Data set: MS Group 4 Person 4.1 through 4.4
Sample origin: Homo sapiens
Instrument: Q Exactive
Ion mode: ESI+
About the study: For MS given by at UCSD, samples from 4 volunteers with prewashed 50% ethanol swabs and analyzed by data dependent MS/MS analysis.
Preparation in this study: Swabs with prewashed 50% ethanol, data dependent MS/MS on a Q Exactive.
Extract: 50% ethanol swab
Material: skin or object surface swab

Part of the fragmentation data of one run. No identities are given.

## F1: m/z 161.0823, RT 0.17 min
79.0305 15
88.0405 11
93.0463 35
96.0459 14
100.0408 18
105.0352 30
105.0714 12
113.0247 10
116.0362 16
116.0724 100
119.0624 14
120.0574 70
121.0643 22
131.0510 14
134.0732 15
139.9821 47
144.0675 19
161.0843 67

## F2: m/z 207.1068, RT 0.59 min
76.0768 5
84.9609 6
121.0664 2
123.0816 2
143.9982 3
149.0599 17
149.0976 5
155.9780 3
167.9793 3
174.9851 11
177.0569 6
179.0024 2
184.9693 33
185.9278 17
186.9371 2
201.9445 3
203.9384 51
207.1067 100

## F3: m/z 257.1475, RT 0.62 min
123.1181 3
140.0681 100
141.0730 6
180.8902 3
197.8931 9
215.9047 8
234.9559 8
253.8854 12
257.1511 8

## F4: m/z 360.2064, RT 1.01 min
81.0710 4
85.9764 4
102.0917 60
123.1181 18
177.1236 5
193.9387 4
203.0571 9
217.0937 4
220.0852 20
260.1128 44
261.1187 6
280.2485 4
360.2017 100

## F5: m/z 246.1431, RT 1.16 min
124.0870 45
224.9269 36
228.9177 3
237.9129 5
242.9398 2
246.1425 100

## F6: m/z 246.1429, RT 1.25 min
84.9610 2
95.0864 1
123.8857 1
124.0871 20
204.9295 2
223.9207 1
224.9057 1
224.9270 16
228.9151 1
237.9109 1
246.1425 100

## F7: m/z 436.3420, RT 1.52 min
141.8806 4
149.0234 100
150.0279 5
167.0358 17
280.2174 3
346.8592 3

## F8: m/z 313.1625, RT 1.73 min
82.9261 3
90.9784 3
91.0546 25
95.0478 4
105.0347 15
123.0430 8
149.0251 9
149.0597 100
181.0838 47
182.0888 5
183.0652 23
190.9583 4
192.9116 4
193.8438 4
248.9025 6
264.8073 4
266.9138 8
313.1620 57

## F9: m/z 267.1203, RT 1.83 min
89.0605 8
95.0868 5
164.9004 4
172.9780 5
179.1054 5
209.0786 44
211.0960 5
216.8914 33
220.9083 5
224.9534 4
234.9035 10
235.8438 4
244.8862 76
245.8898 5
267.1241 100

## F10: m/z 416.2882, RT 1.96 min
78.9777 4
89.0602 100
133.0859 74
134.0912 6
140.0687 5
177.1141 25
180.0048 5
316.1832 6
371.2340 49
372.2352 16
416.2892 8

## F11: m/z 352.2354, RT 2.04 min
89.0608 6
97.0662 23
99.0452 9
101.0612 21
113.0614 5
131.0719 19
184.1695 100
185.1744 9
192.1098 5
213.9369 6
226.2463 6
230.1400 35

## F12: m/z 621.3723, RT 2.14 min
84.0814 18
166.1611 9
184.1695 100
185.1729 13
298.2003 10
467.3536 9
621.3742 29

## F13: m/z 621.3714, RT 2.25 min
84.0813 86
102.0925 14
110.8809 6
123.1182 12
166.1587 60
167.1650 6
175.9889 7
184.1722 57
298.2009 91
299.2078 14
419.8762 7
467.3456 48
468.3606 10
508.1782 7
621.3720 100

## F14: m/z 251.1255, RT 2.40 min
81.0711 3
93.0706 2
99.9882 3
117.0920 6
133.9711 4
193.0836 69
194.0890 9
195.1010 2
200.9207 8
203.0625 2
208.9864 2
228.9172 8
229.0418 9
246.9273 4
247.0489 32
251.1250 100

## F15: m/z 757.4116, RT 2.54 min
81.0709 6
84.0820 25
102.0924 6
123.1184 35
159.0671 24
202.1098 20
203.0576 20
216.1229 96
217.1284 8
260.1128 100
261.1192 6
285.1865 5
298.2043 16
342.1960 6
499.3093 6
543.2990 8
659.7861 5
757.4111 98

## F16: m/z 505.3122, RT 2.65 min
84.0819 3
102.0917 100
123.1184 9
128.1084 7
505.3109 44

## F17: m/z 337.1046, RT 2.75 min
98.0776 4
126.1124 4
149.0726 23
279.1033 5
337.1035 100

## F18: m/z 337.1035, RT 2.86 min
101.0603 4
149.0724 10
176.8075 4
315.8896 6
337.1036 100

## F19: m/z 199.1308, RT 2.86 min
88.9690 15
100.0761 16
106.9924 10
107.9506 10
114.9718 11
125.0026 22
125.9612 12
128.9509 100
135.9453 37
146.9612 78
153.9561 30
155.9744 9
158.0028 14
158.9613 40
176.0158 7
176.9742 20
194.9437 10
199.1302 52

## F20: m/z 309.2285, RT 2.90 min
81.0711 14
89.0610 15
99.0816 15
117.0912 100
123.0431 17
123.1182 17
143.0961 12
155.0331 42
175.1346 15
185.0856 11
194.1203 14
221.1525 24
245.0491 14
245.0721 26
251.1298 61
251.2124 12
253.1447 13
263.0836 18

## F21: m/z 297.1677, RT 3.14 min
81.0711 4
87.0451 13
91.0638 3
113.0608 4
123.0814 3
123.1172 5
133.0648 100
134.0688 5
165.0902 6
181.0862 19
183.0646 8
199.1496 4
232.9310 18
250.9415 20
253.1468 5
297.1714 34

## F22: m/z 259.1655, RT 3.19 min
113.9076 16
149.0250 76
172.9447 18
177.1301 17
204.1409 19
237.9118 100

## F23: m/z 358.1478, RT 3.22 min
125.0586 3
143.0950 4
155.0334 9
211.0578 15
255.0832 37
256.0912 4
311.1461 100
312.1555 17
313.1273 3
358.1458 34

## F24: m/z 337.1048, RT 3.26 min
126.0210 4
149.0721 9
157.8619 4
184.8898 4
275.0596 6
296.1562 5
337.1035 100

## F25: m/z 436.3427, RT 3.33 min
89.0611 4
143.0954 5
149.0233 100
150.0284 5
167.0342 20
182.2018 3
202.1097 5

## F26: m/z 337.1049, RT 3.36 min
78.9012 3
85.0658 4
91.0955 4
95.0865 6
123.1178 7
142.1235 5
149.0718 7
182.8097 5
267.1236 4
337.1038 100

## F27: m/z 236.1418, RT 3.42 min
90.9780 4
96.0216 8
123.1169 9
136.0523 64
137.0574 4
138.0493 16
142.1226 100
143.1263 7
180.0809 4
203.9404 3
213.9227 14
236.1413 80

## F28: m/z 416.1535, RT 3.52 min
89.0604 24
89.9497 3
123.0817 5
133.0871 11
140.0706 4
145.0513 5
181.1069 3
213.0370 46
218.1057 4
269.0664 14
270.0688 4
313.0899 37
314.0947 7
369.1516 100
370.1207 5
370.1553 26
371.2328 4
416.1514 43

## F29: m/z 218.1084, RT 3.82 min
79.9079 2
87.0450 3
106.0321 2
172.9546 12
190.9671 2
194.9463 8
203.0886 13
203.1457 7
204.0884 2
218.1086 100

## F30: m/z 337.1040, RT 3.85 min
123.1174 4
149.0722 17
202.1081 5
229.9716 6
337.1042 100

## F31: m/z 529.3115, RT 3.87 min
81.0709 7
102.0924 5
123.1169 25
140.0698 7
184.1711 5
203.0567 7
220.0847 17
249.1564 4
260.1124 29
261.1196 5
281.2430 3
305.3416 4
382.2234 35
383.2301 3
389.1926 22
429.2223 64
430.2325 13
529.3112 100

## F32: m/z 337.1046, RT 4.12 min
78.0016 3
78.9445 3
81.0709 3
149.0724 7
155.0330 14
258.8284 3
291.1246 15
298.6839 3
337.1043 100

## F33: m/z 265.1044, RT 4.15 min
123.0811 69
219.0927 100

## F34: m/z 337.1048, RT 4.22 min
97.9295 3
149.0724 7
296.1538 4
337.1039 100

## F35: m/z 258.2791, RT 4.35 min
81.0709 3
102.0926 17
113.0609 6
123.1181 14
124.1136 18
126.8980 4
136.0539 21
139.9394 3
140.0703 4
201.9275 4
213.1628 6
241.1625 6
258.2788 100

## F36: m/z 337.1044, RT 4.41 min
93.0707 4
95.0867 4
97.9709 3
139.0563 4
149.0723 7
180.0338 4
203.8923 4
296.1544 7
296.2611 17
337.1045 100

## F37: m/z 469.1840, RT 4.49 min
92.8974 3
133.0665 21
140.0695 4
227.1255 3
265.1920 3
319.1182 4
434.9779 4
469.1829 100

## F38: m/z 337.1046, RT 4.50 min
80.9485 2
81.0711 4
123.1175 6
124.1132 6
133.0650 3
149.0724 4
202.1095 5
260.1166 3
296.1528 5
337.1043 100

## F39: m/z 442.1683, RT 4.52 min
81.0710 7
92.9184 5
123.0439 6
123.1177 16
129.8393 6
133.0663 22
134.9634 6
140.0691 8
156.1034 9
193.1473 5
241.0353 92
255.0496 7
273.0582 100
274.0652 7
323.1664 7
363.1441 10
395.1684 40
442.1700 44

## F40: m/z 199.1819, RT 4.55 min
83.0866 6
88.9689 16
90.9490 7
100.0761 29
106.9935 8
114.9730 8
125.0027 19
125.9613 15
128.9509 100
135.9454 34
140.0484 9
146.9613 92
153.9558 35
158.0047 8
158.9612 43
176.9741 24
177.9580 6
199.1806 54

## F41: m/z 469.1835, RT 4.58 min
89.0610 4
133.0649 98
134.0693 3
140.0696 3
151.0770 3
171.1380 34
319.1146 44
320.1218 5
469.1830 100

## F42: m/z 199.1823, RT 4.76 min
83.0867 8
88.9691 13
97.1026 8
100.0760 31
111.1181 8
114.9729 11
125.0024 19
125.9626 11
128.9509 100
135.9454 33
146.9614 81
153.9559 29
155.9766 8
158.0046 10
158.9634 34
176.9720 24
177.9583 8
199.1810 49

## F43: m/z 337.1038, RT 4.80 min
123.1182 4
124.1134 4
136.0541 18
138.0507 5
140.0690 4
149.0730 11
221.2148 3
337.1043 100

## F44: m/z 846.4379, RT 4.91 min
107.0859 5
119.0857 100
120.0906 10
135.0804 30
281.1383 7
415.2108 21
416.2148 7

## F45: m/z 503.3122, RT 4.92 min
85.1024 5
88.0768 6
89.0608 10
89.1078 100
119.0872 12
133.0873 6
174.1301 13
251.0501 7
437.1930 86

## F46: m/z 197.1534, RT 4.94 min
81.0713 20
83.0870 21
85.0300 100
93.0714 10
95.0872 27
97.0664 11
97.1027 12
100.0774 18
109.1031 14
113.0612 10
115.9655 11
123.0821 11
125.0044 18
140.0489 12
158.0052 14
163.1502 10
179.1462 13
197.1569 56

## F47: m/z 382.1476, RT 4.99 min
81.0708 4
95.0867 3
109.1024 4
121.0641 4
123.1179 4
133.0666 15
137.0589 3
145.0437 3
213.0368 100
214.0432 4
335.1459 30
336.1572 11
337.1284 4
341.1758 4
343.1356 6
382.1474 33

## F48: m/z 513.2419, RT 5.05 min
85.1024 12
89.0602 43
101.0724 13
123.1185 12
133.0859 23
141.0175 9
197.0450 14
241.0679 39
297.1306 100
298.1349 19
344.1316 20
363.1783 20
410.1761 17
419.2395 65
420.2438 23
466.2411 74
467.2434 22
513.2416 93

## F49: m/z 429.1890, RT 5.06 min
85.0297 3
97.0289 5
105.0714 4
111.0455 3
119.0856 14
129.0560 3
133.0648 100
133.1031 3
134.0683 12
279.1227 7
311.2613 4
311.2941 76
312.3034 3

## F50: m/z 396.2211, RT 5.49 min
89.0610 6
121.0664 7
189.0082 6
307.1346 6
309.1506 19
310.1582 4
327.1614 15
333.1563 5
335.1664 29
336.1767 8
337.1819 100
338.1851 30
339.1924 4
353.1783 6
355.1925 84
356.1958 23
373.1971 10
379.3137 6

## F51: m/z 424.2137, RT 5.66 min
333.1512 7
335.1664 32
336.1686 9
337.1820 100
338.1852 28
339.1852 5
353.1767 7
355.1927 92
356.1956 23
378.2093 3
385.1788 3

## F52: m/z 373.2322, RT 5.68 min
90.9771 60
97.1025 3
109.1027 7
242.1752 26
327.1919 5
327.2267 100
328.2301 26
329.2484 3

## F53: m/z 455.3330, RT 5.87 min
81.0709 1
85.0767 2
89.0607 1
95.0867 1
121.1022 1
123.1179 1
289.0993 4
345.1609 10
401.2238 31
455.3339 100

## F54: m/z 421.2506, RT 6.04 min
174.9901 6
177.0058 5
189.0055 10
335.1662 17
336.1692 5
337.1818 21
338.1849 6
339.1968 14
341.1981 4
353.1770 6
355.1924 24
356.2029 6
357.2082 100
358.2115 28
359.2093 15
375.2184 51
376.2218 13
377.2215 8

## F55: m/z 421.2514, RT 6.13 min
173.0107 7
174.9900 8
189.0053 10
335.1657 19
336.1694 6
337.1821 19
338.1907 5
339.1975 14
340.2011 5
353.1837 5
355.1924 25
356.2036 6
357.2081 100
358.2111 30
359.2090 14
375.2186 51
376.2222 13
377.2196 10

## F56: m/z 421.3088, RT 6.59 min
85.1023 1
97.1023 1
98.9851 1
133.0870 1
189.0083 1
309.1852 4
310.1915 1
357.2152 2
359.2158 1
365.2474 15
366.2503 5
375.2208 1
421.3097 100

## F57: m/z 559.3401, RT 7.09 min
85.0774 3
95.0497 5
127.0214 6
128.9248 7
149.0982 6
183.0866 4
188.9798 3
204.9545 8
222.9646 78
223.9712 8
224.9642 4
261.0219 4
279.0272 100
280.0299 15
281.0288 7
335.0895 16
336.0933 4
447.3560 4

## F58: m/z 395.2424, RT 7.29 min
85.0772 3
89.0610 3
131.0013 3
133.0865 2
173.0125 8
174.9919 8
177.0065 3
189.0082 8
303.2350 12
313.1719 3
331.1779 15
333.1768 4
349.1938 13
349.2409 37
350.2440 9
355.1949 3
367.2025 3
395.2402 100

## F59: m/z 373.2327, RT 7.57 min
90.9771 62
327.1926 6
327.2268 100
328.2300 22
373.2373 31

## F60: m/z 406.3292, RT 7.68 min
89.0607 5
110.0725 4
124.0884 4
130.0510 3
135.0040 6
166.1013 3
285.1487 3
360.3235 67
361.3339 20
406.3288 100

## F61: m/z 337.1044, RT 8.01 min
123.9588 3
149.0728 6
272.8669 4
285.8776 4
290.8812 6
292.8789 3
296.1559 16
297.8800 4
308.8112 10
314.8243 5
314.8573 7
315.8906 20
326.8223 4
337.1042 100

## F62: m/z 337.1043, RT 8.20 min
85.9836 4
90.9487 3
151.0993 4
155.0081 4
172.1104 4
278.1814 4
287.8913 4
290.8832 4
315.8921 17
337.1042 100

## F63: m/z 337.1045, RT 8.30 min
128.7809 5
272.7560 4
289.3696 4
315.8897 14
337.1037 100

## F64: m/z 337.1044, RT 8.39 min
90.9781 6
190.2571 5
203.6805 7
315.8918 24
337.1052 100

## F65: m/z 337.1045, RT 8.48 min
76.9339 5
315.8896 12
324.7985 6
337.1042 100

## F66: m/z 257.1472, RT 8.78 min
140.0700 100
141.0740 3
197.8927 3
215.9038 4
217.9628 8
234.9561 13
253.8855 10
257.1511 7

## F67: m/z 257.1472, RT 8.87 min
140.0681 100
197.8924 4
215.9036 6
217.9626 7
234.9561 12
253.8830 4

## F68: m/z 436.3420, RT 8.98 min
149.0233 100
150.0280 7
167.0360 20
204.2066 4
262.8542 4
